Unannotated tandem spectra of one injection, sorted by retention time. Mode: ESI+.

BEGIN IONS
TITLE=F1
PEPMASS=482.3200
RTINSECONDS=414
104.1161 11
146.9841 2
184.0889 27
359.2654 2
464.3325 100
465.3795 3
END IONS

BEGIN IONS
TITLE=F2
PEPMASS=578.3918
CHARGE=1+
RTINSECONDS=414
520.3806 100
543.3210 2
559.5073 5
560.5347 9
561.3502 8
569.3348 2
END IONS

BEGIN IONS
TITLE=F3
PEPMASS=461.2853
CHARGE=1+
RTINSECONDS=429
255.1773 7
263.2097 5
271.2028 5
273.2274 3
287.2218 3
289.2023 4
291.2149 4
303.1939 3
307.1766 4
319.2632 3
329.1183 4
331.1695 3
333.3286 4
335.1575 14
341.2302 3
347.0478 6
349.1830 6
361.3343 3
373.3554 7
387.2834 4
399.2703 5
401.1818 16
403.3254 11
404.2841 4
405.1500 11
415.2659 11
417.2794 10
418.2619 5
419.3672 4
425.3816 16
426.1707 7
429.3557 4
433.1538 26
442.4558 11
443.3279 100
444.2472 34
END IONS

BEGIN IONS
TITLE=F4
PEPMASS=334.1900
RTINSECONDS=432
81.1002 4
97.0759 31
99.1381 14
109.0907 18
111.1388 10
113.1086 19
115.0343 21
123.1501 11
131.1344 6
142.9731 6
149.1093 14
153.1821 6
157.1826 14
163.1538 7
167.1656 11
169.1184 20
171.1527 23
179.1321 5
183.1739 4
187.0811 7
200.1333 4
203.1924 9
204.1786 7
215.2293 18
222.1692 5
225.1189 5
241.2457 6
243.3082 4
259.2889 6
274.1779 10
276.2355 7
298.1208 8
299.2645 20
306.3444 7
316.2524 81
317.2444 100
END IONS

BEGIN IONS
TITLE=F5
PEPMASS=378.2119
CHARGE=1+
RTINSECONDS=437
97.1090 33
99.0308 67
101.0750 30
109.1430 13
111.0979 24
113.1472 34
115.0804 35
123.0835 35
125.0781 8
131.1450 6
137.1566 11
139.1072 9
141.1159 26
142.1422 12
155.1341 10
157.1200 34
159.1633 8
171.0742 16
183.1060 6
236.2021 6
248.1754 23
262.1921 13
290.2243 13
299.2729 7
301.1310 7
311.2477 6
318.2310 15
319.1825 6
320.2551 11
332.2661 8
333.3045 11
336.3648 6
343.2304 21
350.3500 8
360.3068 100
361.2757 81
END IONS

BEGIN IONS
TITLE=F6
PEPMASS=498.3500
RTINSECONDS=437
104.1068 4
184.0733 100
185.0769 43
186.0777 32
480.3346 5
498.3480 9
END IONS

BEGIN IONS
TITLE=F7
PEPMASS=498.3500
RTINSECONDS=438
184.0653 96
185.0613 41
186.0599 21
478.4780 5
479.3650 50
480.3539 100
481.2973 3
END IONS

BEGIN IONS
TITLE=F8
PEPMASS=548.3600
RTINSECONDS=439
104.1067 42
105.1101 12
184.0731 100
185.0767 37
186.0778 21
530.3484 11
548.3592 49
END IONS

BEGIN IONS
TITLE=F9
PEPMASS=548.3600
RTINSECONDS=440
184.0476 33
185.0367 10
186.0738 3
528.5377 4
529.4178 98
530.3793 100
531.3239 4
548.3654 12
END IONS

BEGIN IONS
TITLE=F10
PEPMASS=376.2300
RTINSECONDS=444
95.0578 3
97.0869 10
99.0473 29
101.0602 4
109.0384 3
111.1512 5
113.0244 11
115.0893 4
123.0705 8
125.1229 3
127.0612 4
137.1193 4
141.0842 7
151.1168 3
153.0513 4
155.0285 4
157.0689 44
169.1437 9
171.0972 4
195.1534 3
215.1142 4
229.1789 4
235.2672 3
271.2494 3
299.1748 6
301.0822 4
313.2730 5
316.2998 10
317.1838 12
320.1291 4
331.1924 4
341.1988 28
348.2933 4
357.2990 11
358.3694 34
359.1984 100
END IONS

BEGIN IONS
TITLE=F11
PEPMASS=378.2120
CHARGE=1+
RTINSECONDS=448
85.0734 7
97.0873 30
99.0153 38
101.1030 24
111.0338 15
113.0563 32
115.0807 31
122.1656 5
125.1351 5
132.0827 5
137.0968 9
139.0898 5
141.1473 21
142.1383 9
155.1077 11
156.9896 38
159.0257 6
195.0428 18
205.0507 6
231.0785 17
248.1639 26
250.1556 6
290.3143 9
311.2568 6
315.1858 8
318.1995 7
319.2767 9
320.2558 7
322.1587 8
334.9699 6
342.3047 11
343.1784 15
359.4044 19
360.2512 94
361.1606 77
378.2090 100
END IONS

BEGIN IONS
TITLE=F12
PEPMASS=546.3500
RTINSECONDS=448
184.0464 25
485.3330 3
486.3239 28
487.3256 25
511.1186 10
527.5420 7
528.4175 100
529.3713 40
END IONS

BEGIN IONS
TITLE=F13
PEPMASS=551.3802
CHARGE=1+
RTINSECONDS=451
146.9818 100
346.3332 57
368.3149 6
492.3073 100
551.3822 20
END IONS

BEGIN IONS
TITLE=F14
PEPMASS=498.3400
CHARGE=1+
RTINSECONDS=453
104.1068 40
105.1100 13
184.0733 100
185.0770 37
186.0777 22
479.3327 3
480.3346 7
498.3456 10
END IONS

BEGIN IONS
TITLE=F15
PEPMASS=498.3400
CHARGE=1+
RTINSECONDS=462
104.1068 39
105.1101 16
184.0732 100
185.0770 38
186.0777 29
480.3357 9
489.3618 2
498.3469 30
END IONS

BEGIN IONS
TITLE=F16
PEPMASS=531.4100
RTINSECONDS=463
104.1068 46
105.1100 13
184.0732 100
185.0769 34
186.0776 21
512.3921 6
513.3945 14
531.4038 48
END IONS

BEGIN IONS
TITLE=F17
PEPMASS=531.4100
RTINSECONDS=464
184.0982 35
185.0922 13
186.0666 6
511.5727 6
512.4926 100
513.4449 93
END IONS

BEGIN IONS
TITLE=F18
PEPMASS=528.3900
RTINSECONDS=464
104.1068 41
184.0733 100
258.1102 2
345.3269 2
510.3827 12
528.3931 46
END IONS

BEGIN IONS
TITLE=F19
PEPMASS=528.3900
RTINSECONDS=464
184.0416 34
510.3828 100
511.4181 3
END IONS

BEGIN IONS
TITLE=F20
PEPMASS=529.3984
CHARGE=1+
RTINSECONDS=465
104.1068 38
105.1100 7
184.0732 100
185.0769 18
347.3365 2
511.3887 3
512.3923 9
529.3994 3
END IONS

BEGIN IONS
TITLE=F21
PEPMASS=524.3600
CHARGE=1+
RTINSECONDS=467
184.0805 26
185.0563 11
186.1214 5
504.4290 4
505.4298 54
506.4203 100
END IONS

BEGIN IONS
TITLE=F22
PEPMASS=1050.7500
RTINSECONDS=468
104.1068 50
184.0733 69
258.1099 2
504.3449 11
511.3884 11
522.3557 99
523.3568 3
529.3988 100
END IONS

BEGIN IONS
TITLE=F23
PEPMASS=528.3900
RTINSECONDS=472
104.1068 52
184.0733 100
258.1099 3
345.3269 3
510.3828 16
528.3932 52
END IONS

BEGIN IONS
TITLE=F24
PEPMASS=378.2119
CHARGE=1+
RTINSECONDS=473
85.1095 9
99.1156 44
101.1064 19
111.1170 20
113.0628 26
115.0899 33
123.1534 28
137.1629 9
139.1660 10
141.1423 28
142.1735 13
155.1556 8
157.1305 31
171.1310 10
177.1431 9
181.1472 5
195.1654 20
196.2451 16
227.2402 5
229.2780 5
248.1938 31
259.2662 5
280.0712 4
284.3039 5
290.2434 6
304.1981 5
311.3501 6
315.1879 7
318.3127 18
319.1716 7
332.3331 9
342.3124 21
343.2963 13
359.4318 16
360.3846 100
361.2114 68
END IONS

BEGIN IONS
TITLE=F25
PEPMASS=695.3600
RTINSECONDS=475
297.1341 4
349.1748 4
351.1655 8
379.2302 5
383.0936 4
391.3004 4
393.4007 5
409.2815 8
421.2405 7
423.3080 4
449.3438 8
451.3792 5
465.3969 6
495.3524 4
507.2469 4
509.3424 4
521.4168 4
535.1717 5
549.3726 6
563.2563 4
565.3299 15
581.3808 8
591.3095 5
595.5038 4
607.4662 4
621.3866 7
635.4937 10
637.4570 14
651.4224 7
656.8901 11
658.8982 11
659.9398 5
665.2520 4
677.3550 34
678.4457 16
686.7574 100
END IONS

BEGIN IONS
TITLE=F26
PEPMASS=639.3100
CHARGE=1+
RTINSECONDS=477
337.0237 3
338.0272 3
339.0287 2
393.0864 5
394.0894 8
395.0916 8
470.1211 2
471.1238 3
525.1768 2
526.1837 15
527.1865 31
582.2462 27
583.2491 100
639.3115 16
END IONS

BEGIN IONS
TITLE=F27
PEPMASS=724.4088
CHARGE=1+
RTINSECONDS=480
157.0392 14
265.1638 23
307.2256 14
405.2904 17
407.3374 23
451.4900 15
462.3113 17
463.4148 14
479.3833 17
482.4895 16
495.4252 16
517.3408 15
521.4611 19
535.3472 18
581.5006 26
593.5904 24
594.3954 42
609.2856 15
621.3454 17
635.4667 17
636.5428 18
637.4785 28
647.4235 26
648.6516 13
650.3873 14
663.4058 14
664.6715 21
666.4442 36
689.5440 39
691.6125 16
692.5985 18
693.9947 15
705.5582 14
706.6260 100
707.4903 84
715.8219 37
END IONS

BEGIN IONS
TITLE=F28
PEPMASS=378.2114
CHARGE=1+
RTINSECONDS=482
85.0515 8
95.1070 8
97.1300 26
99.0761 38
101.0065 11
107.1413 5
111.1360 15
113.1037 25
115.0691 28
123.0681 20
125.0465 9
129.1475 5
137.1372 8
139.0804 7
141.1419 15
142.1644 6
155.1161 11
157.1249 27
171.1652 5
195.2216 9
227.2000 6
231.1887 8
248.1543 19
269.1575 4
293.2675 5
301.2091 5
302.3642 6
314.9461 6
318.1674 11
319.2227 5
336.2391 7
342.9916 19
359.3789 10
360.2670 69
361.2364 46
378.2137 100
END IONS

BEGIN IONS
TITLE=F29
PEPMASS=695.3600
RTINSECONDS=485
184.0747 32
281.1779 12
307.1989 13
323.2771 23
337.2197 19
367.1973 15
377.1309 14
379.1598 16
389.1160 11
405.2727 11
423.4192 11
435.2832 11
437.3525 12
449.2733 21
465.3221 24
467.1630 34
477.0992 13
495.4051 17
509.3098 14
521.0504 13
523.2963 16
525.6345 13
563.5986 11
564.4978 12
565.3380 21
591.3643 13
601.5613 11
607.4686 27
621.4953 29
634.3372 19
635.4187 58
656.9673 23
676.4795 11
677.5193 100
678.4283 35
686.6805 27
END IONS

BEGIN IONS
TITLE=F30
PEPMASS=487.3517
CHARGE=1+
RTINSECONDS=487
346.3209 25
426.2772 3
431.2288 3
469.3500 100
END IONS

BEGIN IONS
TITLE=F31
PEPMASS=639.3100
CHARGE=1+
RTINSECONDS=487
337.0225 3
338.0261 3
393.0859 4
394.0894 8
395.0921 6
471.1223 3
525.1800 2
526.1838 15
527.1863 30
582.2463 21
583.2490 100
639.3118 15
END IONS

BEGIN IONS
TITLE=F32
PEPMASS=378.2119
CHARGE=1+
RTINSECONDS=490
93.1022 3
95.1095 6
97.0769 14
99.1344 20
101.1021 10
113.0862 14
115.1257 18
123.0563 12
131.1239 3
137.1181 3
139.1768 5
141.0852 11
142.0996 4
155.0958 4
157.0775 18
159.1755 3
171.1760 5
173.1117 3
195.1652 13
196.1508 5
231.1186 8
237.2227 3
248.2186 12
289.2122 4
290.3619 6
295.3112 3
301.2032 6
311.3184 4
318.1727 9
319.1804 100
320.2523 11
332.3294 5
342.1682 6
343.3090 9
360.2605 57
361.2113 34
END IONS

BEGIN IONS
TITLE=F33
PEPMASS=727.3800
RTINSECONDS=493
369.1829 9
557.2102 3
613.2676 28
669.3309 100
727.3840 45
END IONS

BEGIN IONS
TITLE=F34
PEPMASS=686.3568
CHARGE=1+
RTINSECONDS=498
325.2796 2
355.2385 2
369.3908 2
382.2502 2
399.2975 2
429.3173 2
431.1785 5
459.3887 2
468.1482 6
513.3590 2
555.4028 2
556.4002 5
571.3932 2
591.4259 2
598.5275 3
609.5461 2
610.5422 3
624.8079 2
625.7917 5
626.4294 6
627.4132 11
628.5196 6
640.2717 2
642.5539 2
651.2692 10
667.5721 3
668.4865 16
669.5743 100
END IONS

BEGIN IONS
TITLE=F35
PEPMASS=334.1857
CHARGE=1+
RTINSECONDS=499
97.1290 29
98.9913 18
111.0301 8
113.0830 31
115.1427 16
123.1237 15
127.1157 5
131.0679 12
139.1425 7
141.1481 10
149.1587 15
153.1859 4
157.0241 14
164.1494 4
167.0918 11
169.1735 28
171.1432 27
187.2273 5
204.2390 8
215.1545 16
220.1589 5
221.2533 4
225.1260 5
241.1665 4
257.2130 7
274.2914 13
278.2532 4
285.2924 4
290.3156 4
292.1924 9
298.2036 5
299.2006 19
305.0589 4
306.2557 5
316.2313 80
317.2629 100
END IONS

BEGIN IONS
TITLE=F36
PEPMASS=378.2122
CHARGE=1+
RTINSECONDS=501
99.1230 8
101.1320 3
111.1113 3
113.0709 4
115.0862 7
123.1496 4
137.0739 2
141.1877 4
151.1862 2
157.0859 5
248.2352 5
318.2610 5
319.2385 100
320.3264 4
343.2909 3
359.3143 3
360.2586 18
361.2236 13
END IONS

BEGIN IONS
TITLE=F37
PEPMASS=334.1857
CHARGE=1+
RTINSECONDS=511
97.1296 39
111.1516 16
113.1303 27
115.0706 18
123.1003 8
127.0801 5
131.0269 9
139.0715 10
141.0650 8
143.1641 5
149.0474 15
157.2006 20
165.1633 6
167.1576 22
169.2131 34
171.0261 34
177.2075 5
180.1195 6
187.0138 5
195.1103 5
203.2031 7
204.1917 7
215.2380 9
229.2577 7
257.2707 8
259.2100 4
271.2821 9
272.2056 5
276.1979 9
288.1790 5
289.1652 4
298.1982 11
299.1967 19
306.3221 11
316.2351 86
317.1673 100
END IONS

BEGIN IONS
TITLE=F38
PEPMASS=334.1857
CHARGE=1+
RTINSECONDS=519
97.0573 39
99.1247 17
101.0534 32
109.0605 12
111.0810 16
113.1106 17
115.0275 22
123.1169 16
131.1107 6
139.1791 7
141.0498 12
149.1261 17
153.1045 6
155.1637 7
157.1342 12
167.0569 20
169.0855 31
171.0537 27
187.1568 5
204.2495 6
215.1706 18
241.1608 8
243.2143 7
246.2218 7
250.2665 7
257.1858 7
262.2441 6
271.0769 11
274.2972 14
276.2727 7
290.2588 8
298.2757 6
299.2520 22
306.2899 8
316.2167 92
317.1207 100
END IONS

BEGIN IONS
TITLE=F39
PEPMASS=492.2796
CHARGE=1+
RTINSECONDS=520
111.0964 7
113.0563 10
123.0806 11
125.0994 8
127.0644 5
131.0515 5
136.9954 8
141.0413 7
157.0491 14
169.1182 6
215.0957 5
239.1674 8
248.1635 8
287.1515 7
319.2679 5
321.3795 5
362.2420 19
403.3780 9
404.4090 6
415.2290 5
418.2871 5
430.3739 9
431.3283 5
432.2664 36
434.2449 6
446.4734 5
447.3857 9
448.4060 6
450.2631 6
456.3749 14
457.1935 25
473.4209 46
474.4061 100
475.2789 49
477.1339 6
483.7241 12
END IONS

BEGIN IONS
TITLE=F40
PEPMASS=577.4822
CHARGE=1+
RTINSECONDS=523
279.2069 6
289.2768 2
357.3553 3
375.3373 6
391.3593 4
401.3343 2
405.4119 2
419.3140 4
421.3112 3
433.3749 5
435.3286 5
447.2519 2
513.4734 3
523.4609 8
541.4459 37
558.6899 8
559.4805 100
560.3121 4
568.9037 4
577.4857 73
END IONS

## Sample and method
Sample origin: Homo sapiens
MS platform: LTQ Velos ETD
Sample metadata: clinical group: reference population, no known metabolic disease; method: LC-MS/MS lipidomics positive mode; material: blood plasma
Dataset: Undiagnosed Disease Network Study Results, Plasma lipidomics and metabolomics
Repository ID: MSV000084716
